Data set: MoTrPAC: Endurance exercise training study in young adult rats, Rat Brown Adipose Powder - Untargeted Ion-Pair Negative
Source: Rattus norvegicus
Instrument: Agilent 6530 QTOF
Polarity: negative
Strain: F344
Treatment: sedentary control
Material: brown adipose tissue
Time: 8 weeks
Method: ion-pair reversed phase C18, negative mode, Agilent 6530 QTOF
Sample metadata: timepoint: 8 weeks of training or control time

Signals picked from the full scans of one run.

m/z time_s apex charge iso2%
594.050 634 3.0e3 1 -
968.193 634 2.8e3 - -
679.027 634 2.8e3 1 -
855.002 634 2.5e3 - -
509.072 634 2.3e3 - -
764.006 634 2.1e3 1 -
877.197 634 2.0e3 - -
316.921 635 6.4e3 - -
401.899 635 6.1e3 - -
395.882 635 2.3e3 - -
486.877 636 6.7e3 - -
225.926 636 5.0e3 - -
465.107 636 3.6e3 1 -
550.084 636 3.4e3 - -
635.061 636 3.0e3 - -
719.908 636 2.2e3 - -
634.931 636 2.1e3 - -
347.149 637 5.9e3 1 -
612.947 637 3.1e3 1 -
528.101 637 2.6e3 - -
610.112 637 2.2e3 - -
850.111 637 2.2e3 1 -
527.970 638 5.6e3 - -
701.951 638 4.6e3 - -
1047.878 638 3.7e3 - -
919.202 638 2.1e3 1 -
991.114 638 2.1e3 - -
877.923 639 8.8e3 1 -
782.134 639 7.9e3 1 -
1159.060 639 6.2e3 1 28
962.900 639 5.0e3 1 -
679.968 639 3.2e3 - -
786.928 639 2.8e3 - -
1151.966 639 2.4e3 1 -
871.904 639 2.4e3 - -
1129.988 639 2.3e3 1 -
1132.855 639 2.1e3 - -
505.989 640 1.0e4 1 -
708.123 640 4.0e3 1 -
1108.003 640 2.7e3 1 -
854.084 640 2.7e3 1 -
793.100 640 2.4e3 1 -
771.117 640 2.2e3 - -
832.100 641 6.8e3 1 -
976.088 642 8.6e3 1 -
1057.154 642 4.5e3 1 26
1061.065 642 3.7e3 1 16
904.105 642 2.5e3 - -
893.113 642 2.3e3 - -
909.661 643 4.6e3 2 -
1036.176 643 4.0e3 1 17
506.091 643 2.4e3 - -
828.113 644 3.8e3 1 -
1047.131 644 3.1e3 1 -
882.117 644 2.5e3 1 -
593.021 644 2.1e3 - -
1002.202 645 3.9e3 2 -
755.075 652 3.0e3 - -
719.909 653 3.6e3 - -
776.110 653 3.5e3 1 -
590.958 653 2.1e3 - -
612.948 654 8.3e3 1 -
851.045 654 3.5e3 1 -
1012.984 654 3.1e3 - -
804.885 654 2.8e3 1 -
1034.966 654 2.8e3 1 31
1056.948 654 2.6e3 1 -
624.906 654 2.4e3 - -
873.025 654 2.1e3 1 -
750.133 654 2.1e3 - -
1023.182 655 5.2e3 1 28
735.152 655 2.5e3 1 -
521.008 655 2.1e3 - -
611.145 656 2.7e3 - -
907.094 658 7.7e3 1 27
929.076 658 3.6e3 1 21
938.024 658 3.5e3 1 23
941.032 658 3.1e3 1 61
652.047 659 6.3e3 1 -
674.028 659 2.1e3 - -
346.056 661 3.2e3 - -
316.921 662 3.2e3 - -
231.943 662 2.5e3 - -
748.115 663 1.1e4 1 -
486.877 663 4.0e3 - -
802.127 663 2.3e3 - -
996.741 663 2.0e3 - -
462.192 664 8.4e3 1 -
571.854 666 3.7e3 - -
772.179 667 3.6e3 1 -
225.927 668 2.3e3 - -
741.809 671 3.0e3 - -
1081.720 671 2.5e3 - -
161.914 672 5.0e3 - -
401.899 672 3.7e3 - -
656.832 672 3.1e3 - -
99.926 672 2.9e3 - -
459.193 672 2.6e3 - -
115.921 673 8.0e3 - -
194.989 673 6.5e3 - -
395.149 673 5.0e3 1 -
911.765 673 2.3e3 - -
100.934 674 6.0e3 - -
1086.186 674 3.9e3 - -
126.988 674 3.8e3 - -
822.126 674 3.5e3 1 -
826.787 674 2.4e3 - -
241.010 674 2.4e3 - -
379.296 674 2.1e3 - -
1064.202 675 8.3e3 1 17
1146.069 675 5.0e3 1 33
116.928 675 3.4e3 - -
1171.165 675 2.1e3 1 -
63.993 676 5.3e3 - -
62.988 676 3.6e3 - -
226.995 677 4.2e3 - -
561.541 677 2.6e3 2 -
1109.123 679 6.5e3 1 38
546.076 679 6.3e3 2 -
1097.633 679 5.0e3 2 -
207.012 679 2.2e3 - -
1121.149 679 2.1e3 - -
1127.098 680 8.0e3 1 47
1131.102 680 5.2e3 1 27
563.044 680 2.1e3 1 -
1104.147 681 8.5e3 2 -
1115.640 681 3.6e3 1 13
1149.080 681 3.0e3 1 49
784.149 681 2.3e3 1 -
1014.151 682 9.0e3 1 20
1126.120 682 3.3e3 2 -
1153.085 682 3.3e3 1 33
1036.131 683 3.6e3 1 32
940.620 683 3.2e3 2 -
1065.000 684 5.8e3 1 -
852.140 684 4.3e3 1 13
811.068 684 2.9e3 1 -
1149.977 684 2.8e3 1 -
874.116 684 2.6e3 - -
1125.120 685 4.7e3 - -
1147.102 685 2.6e3 1 -
1103.143 686 7.9e3 - -
339.301 688 3.4e3 1 -
415.211 688 2.5e3 - -
399.322 689 6.3e3 1 -
685.132 689 5.3e3 2 -
560.275 689 3.7e3 1 -
402.297 690 6.1e3 1 -
937.059 690 3.9e3 1 -
852.084 690 3.5e3 1 -
915.078 690 3.4e3 1 22
1022.036 690 3.1e3 1 25
846.062 690 2.3e3 1 -
1107.014 690 2.2e3 1 -
427.132 691 3.6e3 - -
432.180 691 2.8e3 - -
366.265 692 1.1e4 1 -
471.158 692 2.4e3 - -
369.239 692 2.2e3 1 -
882.079 693 2.5e3 - -
797.101 693 2.2e3 - -
637.287 694 5.6e3 1 -
818.011 696 3.9e3 2 -
560.591 699 5.5e3 2 -
1144.169 700 1.0e4 1 29
1166.151 700 5.4e3 1 20
1188.133 700 3.4e3 1 25
343.260 700 2.3e3 - -
477.184 701 6.3e3 1 -
168.990 701 5.5e3 - -
476.173 702 2.1e3 - -
784.149 704 1.1e4 1 13
357.312 704 3.7e3 - -
869.125 704 3.2e3 - -
756.184 707 7.0e3 1 -
201.023 707 5.4e3 - -
725.117 709 1.0e4 2 -
485.335 709 2.4e3 - -
822.134 710 2.7e3 1 -
259.002 711 2.2e3 - -
486.876 712 8.0e3 - -
401.899 713 6.3e3 - -
316.921 715 6.2e3 - -
244.986 715 4.9e3 - -
343.260 717 3.8e3 - -
826.787 718 5.6e3 - -
996.741 718 4.4e3 - -
1081.719 718 3.4e3 - -
180.990 718 2.4e3 - -
741.809 720 6.4e3 - -
571.854 721 7.2e3 - -
656.831 722 7.6e3 - -
911.764 722 4.9e3 - -
357.311 722 2.8e3 - -
1166.697 723 2.7e3 - -
880.175 723 2.4e3 - -
1160.682 725 2.0e3 - -
735.792 726 4.5e3 - -
141.017 726 2.9e3 - -
990.725 726 2.5e3 - -
